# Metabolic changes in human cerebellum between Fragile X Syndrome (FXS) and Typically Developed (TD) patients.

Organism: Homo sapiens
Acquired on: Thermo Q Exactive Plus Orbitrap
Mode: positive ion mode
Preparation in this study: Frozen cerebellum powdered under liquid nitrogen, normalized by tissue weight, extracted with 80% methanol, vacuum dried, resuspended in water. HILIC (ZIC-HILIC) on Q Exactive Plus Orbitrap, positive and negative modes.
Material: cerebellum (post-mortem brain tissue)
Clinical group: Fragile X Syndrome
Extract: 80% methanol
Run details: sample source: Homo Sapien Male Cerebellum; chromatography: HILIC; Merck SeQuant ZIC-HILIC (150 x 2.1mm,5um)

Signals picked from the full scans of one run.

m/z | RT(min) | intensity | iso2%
231.098 | 9.51 | 2.4e4 | -
183.102 | 9.51 | 2.4e4 | -
153.102 | 9.51 | 2.3e4 | -
138.055 | 9.51 | 1.9e4 | -
168.102 | 9.54 | 2.1e4 | -
238.972 | 9.56 | 8.8e4 | -
260.954 | 9.56 | 6.9e4 | -
201.964 | 9.56 | 5.8e4 | -
224.958 | 9.56 | 3.9e4 | -
120.966 | 9.56 | 3.4e4 | -
223.946 | 9.56 | 2.9e4 | -
259.921 | 9.56 | 2.8e4 | -
240.968 | 9.56 | 2.7e4 | -
239.970 | 9.56 | 2.5e4 | -
305.027 | 9.56 | 2.4e4 | -
139.942 | 9.56 | 2.0e4 | -
279.999 | 9.58 | 4.7e4 | -
207.972 | 9.58 | 3.8e4 | -
132.991 | 9.58 | 3.4e4 | -
179.982 | 9.58 | 3.1e4 | -
283.045 | 9.58 | 3.0e4 | -
262.950 | 9.58 | 2.9e4 | -
115.095 | 9.58 | 1.9e4 | -
198.962 | 9.58 | 1.7e4 | -
212.109 | 9.58 | 1.7e4 | -
239.106 | 9.61 | 3.4e4 | -
171.142 | 9.61 | 2.4e4 | -
381.079 | 9.61 | 2.2e4 | -
141.051 | 9.61 | 2.1e4 | -
174.112 | 9.61 | 2.0e4 | -
98.060 | 9.61 | 1.9e4 | -
134.081 | 9.63 | 4.4e4 | -
125.107 | 9.63 | 2.9e4 | -
147.065 | 9.63 | 2.8e4 | -
139.087 | 9.63 | 2.4e4 | -
107.967 | 9.63 | 2.3e4 | -
308.279 | 9.63 | 2.1e4 | -
230.175 | 9.66 | 3.3e4 | -
126.092 | 9.68 | 3.5e4 | -
306.005 | 9.68 | 2.8e4 | -
